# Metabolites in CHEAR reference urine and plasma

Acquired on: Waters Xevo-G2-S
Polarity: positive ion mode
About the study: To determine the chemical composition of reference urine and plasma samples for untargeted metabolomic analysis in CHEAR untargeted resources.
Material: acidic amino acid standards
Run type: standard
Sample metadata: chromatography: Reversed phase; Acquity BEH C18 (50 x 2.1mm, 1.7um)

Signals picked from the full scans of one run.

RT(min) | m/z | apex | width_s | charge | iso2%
6.00 | 172.956 | 9.3e2 | 12 | - | -
6.00 | 81.521 | 9.0e2 | 27 | - | -
6.00 | 184.985 | 7.6e2 | 6 | - | -
6.00 | 229.150 | 7.4e2 | 6 | - | -
6.00 | 141.963 | 6.3e2 | 14 | - | -
6.00 | 541.069 | 5.3e2 | 19 | - | -
6.00 | 543.043 | 4.8e2 | 6 | - | -
6.00 | 102.538 | 4.7e2 | 7 | - | -
6.00 | 567.046 | 4.3e2 | 7 | - | -
6.00 | 111.042 | 3.5e2 | 14 | - | -
6.01 | 530.031 | 6.3e2 | 13 | - | -
6.03 | 186.539 | 8.2e2 | 10 | - | -
6.03 | 555.010 | 8.0e2 | 8 | - | -
6.03 | 437.090 | 7.0e2 | 4 | - | -
6.03 | 525.102 | 6.6e2 | 7 | - | -
6.03 | 290.041 | 4.9e2 | 8 | - | -
6.03 | 236.943 | 4.6e2 | 14 | - | -
6.05 | 280.112 | 9.6e2 | 8 | - | -
6.05 | 558.065 | 8.6e2 | 8 | - | -
6.05 | 107.062 | 5.0e2 | 20 | - | -
6.05 | 154.989 | 4.0e2 | 12 | - | -
6.07 | 527.988 | 1.1e3 | 9 | - | -
6.07 | 296.047 | 9.0e2 | 20 | - | -
6.07 | 350.162 | 8.5e2 | 5 | - | -
6.07 | 156.084 | 8.5e2 | 9 | - | -
6.07 | 501.126 | 6.6e2 | 9 | - | -
6.07 | 138.994 | 6.1e2 | 16 | - | -
6.07 | 278.892 | 5.1e2 | 7 | - | -
6.07 | 266.938 | 5.0e2 | 16 | - | -
6.08 | 749.135 | 8.5e2 | 8 | - | -
6.08 | 110.028 | 7.6e2 | 12 | - | -
6.08 | 727.151 | 7.4e2 | 11 | - | -
6.08 | 220.933 | 6.4e2 | 9 | - | -
6.08 | 271.047 | 5.4e2 | 12 | - | -
6.08 | 288.903 | 4.9e2 | 10 | - | -
6.08 | 349.184 | 4.7e2 | 6 | - | -
6.08 | 154.993 | 4.5e2 | 12 | - | -
6.08 | 559.079 | 4.1e2 | 13 | - | -
6.08 | 171.145 | 3.5e2 | 8 | - | -
6.10 | 385.079 | 1.0e3 | 16 | - | -
6.10 | 727.122 | 8.7e2 | 5 | - | -
6.10 | 251.090 | 7.3e2 | 7 | - | -
6.10 | 705.207 | 6.9e2 | 10 | - | -
6.10 | 400.130 | 5.3e2 | 10 | - | -
6.10 | 274.279 | 5.3e2 | 8 | - | -
6.10 | 171.151 | 4.0e2 | 18 | - | -
6.10 | 502.102 | 3.5e2 | 7 | - | -
6.12 | 280.086 | 7.1e2 | 7 | - | -
6.12 | 146.984 | 6.0e2 | 15 | - | -
6.12 | 727.182 | 4.9e2 | 10 | - | -
6.12 | 296.054 | 4.4e2 | 6 | - | -
6.13 | 186.957 | 1.1e3 | 46 | - | -
6.13 | 755.108 | 7.7e2 | 11 | - | -
6.13 | 139.999 | 5.8e2 | 17 | - | -
6.13 | 139.018 | 4.7e2 | 14 | - | -
6.15 | 269.042 | 1.0e3 | 8 | - | -
6.15 | 112.019 | 9.2e2 | 22 | - | -
6.15 | 399.139 | 8.0e2 | 11 | - | -
6.15 | 525.090 | 3.7e2 | 5 | - | -
6.15 | 495.071 | 3.5e2 | 8 | - | -
6.17 | 254.061 | 9.4e2 | 14 | - | -
6.17 | 221.019 | 9.4e2 | 19 | - | -
6.17 | 186.537 | 8.9e2 | 20 | - | -
6.17 | 692.163 | 7.5e2 | 8 | - | -
6.17 | 108.069 | 4.4e2 | 11 | - | -
6.17 | 529.974 | 4.1e2 | 13 | - | -
6.17 | 133.063 | 4.0e2 | 11 | - | -
6.17 | 146.060 | 3.5e2 | 5 | - | -
6.18 | 144.991 | 1.1e3 | 10 | - | -
6.18 | 675.160 | 6.7e2 | 6 | - | -
6.18 | 182.998 | 6.5e2 | 9 | - | -
6.18 | 250.053 | 5.4e2 | 6 | - | -
6.18 | 327.975 | 4.7e2 | 8 | - | -
6.18 | 338.099 | 4.5e2 | 11 | - | -
6.18 | 297.040 | 4.0e2 | 7 | - | -
6.18 | 350.886 | 3.5e2 | 10 | - | -
6.18 | 796.115 | 2.4e2 | 8 | - | -
6.20 | 160.081 | 8.4e2 | 9 | - | -
6.20 | 238.051 | 6.8e2 | 6 | - | -
6.20 | 236.933 | 5.4e2 | 9 | - | -
6.20 | 558.042 | 4.7e2 | 8 | - | -
6.20 | 97.989 | 3.4e2 | 8 | - | -
6.20 | 312.022 | 3.1e2 | 8 | - | -
6.20 | 304.045 | 2.5e2 | 7 | - | -
6.22 | 90.525 | 9.2e2 | 12 | - | -
6.22 | 144.975 | 4.6e2 | 14 | - | -
6.22 | 364.011 | 4.4e2 | 18 | - | -
6.22 | 274.275 | 4.0e2 | 8 | - | -
6.22 | 413.079 | 3.7e2 | 13 | - | -
6.22 | 432.004 | 3.6e2 | 10 | - | -
6.22 | 493.051 | 3.6e2 | 18 | - | -
6.24 | 312.007 | 6.4e2 | 6 | - | -
6.24 | 586.236 | 5.3e2 | 7 | - | -
6.24 | 186.979 | 4.3e2 | 14 | - | -
6.24 | 559.053 | 4.1e2 | 6 | - | -
6.24 | 157.096 | 4.0e2 | 8 | - | -
6.24 | 110.521 | 3.6e2 | 25 | - | -
6.24 | 528.992 | 3.4e2 | 5 | - | -
6.26 | 555.019 | 9.5e2 | 9 | - | -
6.26 | 556.055 | 9.4e2 | 20 | - | -
6.26 | 252.215 | 8.4e2 | 12 | - | -
6.26 | 238.043 | 8.0e2 | 10 | - | -
6.26 | 135.992 | 2.8e2 | 10 | - | -
6.26 | 573.039 | 2.8e2 | 7 | - | -
6.26 | 365.116 | 2.5e2 | 10 | - | -
6.27 | 272.012 | 7.4e2 | 8 | - | -
6.27 | 447.055 | 6.8e2 | 9 | - | -
6.27 | 556.041 | 6.4e2 | 13 | - | -
6.27 | 81.525 | 5.2e2 | 17 | - | -
6.27 | 276.045 | 4.8e2 | 7 | - | -
6.27 | 254.051 | 4.8e2 | 14 | - | -
6.27 | 525.099 | 4.2e2 | 6 | - | -
6.27 | 515.087 | 4.0e2 | 7 | - | -
6.29 | 370.105 | 9.4e2 | 8 | - | -
6.29 | 308.009 | 9.3e2 | 8 | - | -
6.29 | 144.003 | 5.8e2 | 14 | - | -
6.29 | 523.105 | 5.3e2 | 11 | - | -
6.29 | 501.091 | 5.1e2 | 9 | - | -
6.29 | 239.047 | 5.0e2 | 7 | - | -
6.29 | 585.036 | 3.1e2 | 5 | - | -
6.31 | 727.136 | 7.8e2 | 13 | - | -
6.31 | 146.986 | 7.8e2 | 25 | - | -
6.31 | 272.044 | 7.1e2 | 6 | - | -
6.31 | 169.086 | 6.9e2 | 5 | - | -
6.31 | 372.062 | 6.6e2 | 10 | - | -
6.31 | 523.089 | 6.0e2 | 19 | - | -
6.31 | 421.992 | 4.4e2 | 5 | - | -
6.32 | 155.071 | 8.2e2 | 10 | - | -
6.32 | 706.145 | 6.8e2 | 5 | - | -
6.32 | 559.041 | 6.5e2 | 7 | - | -
6.32 | 220.932 | 4.6e2 | 8 | - | -
6.32 | 273.000 | 4.5e2 | 7 | - | -
6.32 | 168.072 | 4.4e2 | 22 | - | -
6.32 | 406.015 | 3.8e2 | 10 | - | -
6.34 | 353.586 | 9.9e2 | 13 | - | -
6.34 | 515.060 | 7.2e2 | 14 | - | -
6.34 | 707.152 | 6.7e2 | 10 | - | -
6.34 | 289.041 | 5.5e2 | 8 | - | -
6.34 | 252.208 | 4.8e2 | 11 | - | -
6.34 | 511.997 | 4.1e2 | 4 | - | -
6.34 | 273.034 | 3.8e2 | 6 | - | -
6.34 | 111.039 | 3.4e2 | 14 | - | -
6.34 | 92.039 | 2.2e2 | 7 | - | -
6.36 | 407.162 | 1.1e3 | 6 | - | -
6.36 | 321.075 | 7.9e2 | 7 | - | -
6.36 | 555.086 | 7.1e2 | 9 | - | -
6.36 | 705.207 | 6.6e2 | 9 | - | -
6.36 | 509.993 | 5.9e2 | 16 | - | -
6.36 | 149.058 | 5.7e2 | 9 | - | -
6.36 | 388.126 | 4.7e2 | 9 | - | -
6.36 | 139.015 | 4.0e2 | 9 | - | -
6.36 | 388.100 | 2.8e2 | 9 | - | -
6.37 | 144.990 | 8.9e2 | 6 | - | -
6.37 | 186.963 | 8.1e2 | 12 | - | -
6.37 | 158.006 | 6.8e2 | 9 | - | -
6.37 | 239.055 | 6.2e2 | 27 | - | -
6.37 | 585.046 | 5.8e2 | 6 | - | -
6.37 | 139.022 | 3.5e2 | 12 | - | -
6.39 | 312.002 | 1.1e3 | 14 | - | -
6.39 | 360.160 | 1.1e3 | 8 | - | -
6.39 | 735.169 | 8.3e2 | 9 | - | -
6.39 | 184.985 | 7.9e2 | 9 | - | -
6.39 | 353.592 | 7.9e2 | 8 | - | -
6.39 | 427.144 | 7.6e2 | 5 | - | -
6.39 | 290.043 | 6.8e2 | 8 | - | -
6.39 | 297.035 | 6.1e2 | 19 | - | -
6.39 | 472.125 | 5.6e2 | 12 | - | -
6.39 | 603.034 | 5.0e2 | 7 | - | -
6.39 | 390.078 | 4.9e2 | 8 | - | -
6.39 | 327.981 | 4.6e2 | 27 | - | -
6.39 | 194.523 | 4.2e2 | 9 | - | -
6.39 | 176.951 | 3.5e2 | 16 | - | -
6.39 | 251.095 | 3.5e2 | 8 | - | -
6.41 | 287.030 | 1.1e3 | 9 | - | -
6.41 | 266.935 | 6.8e2 | 14 | - | -
6.41 | 143.062 | 5.5e2 | 9 | - | -
6.41 | 172.950 | 5.4e2 | 8 | - | -
6.41 | 282.906 | 3.4e2 | 7 | - | -
6.43 | 528.010 | 1.0e3 | 9 | - | -
6.43 | 387.139 | 1.0e3 | 5 | - | -
6.43 | 382.302 | 7.1e2 | 5 | - | -
6.43 | 501.086 | 6.9e2 | 11 | - | -
6.43 | 157.081 | 6.3e2 | 9 | - | -
6.43 | 107.065 | 5.7e2 | 7 | - | -
6.43 | 168.012 | 5.2e2 | 5 | - | -
6.43 | 558.040 | 5.2e2 | 12 | - | -
6.43 | 569.056 | 3.5e2 | 10 | - | -
6.43 | 728.136 | 2.6e2 | 4 | - | -
6.44 | 372.067 | 7.4e2 | 38 | - | -
6.44 | 301.070 | 6.5e2 | 34 | - | -
6.44 | 177.034 | 5.8e2 | 5 | - | -
6.44 | 471.068 | 4.8e2 | 10 | - | -
6.44 | 547.105 | 2.4e2 | 8 | - | -
6.46 | 240.997 | 1.1e3 | 6 | - | -
6.46 | 259.030 | 1.1e3 | 9 | - | -
6.46 | 275.057 | 9.6e2 | 12 | - | -
6.46 | 693.099 | 9.3e2 | 8 | 1 | -
6.46 | 251.077 | 9.3e2 | 9 | - | -
6.46 | 112.018 | 9.1e2 | 14 | - | -
6.46 | 393.130 | 8.0e2 | 9 | - | -
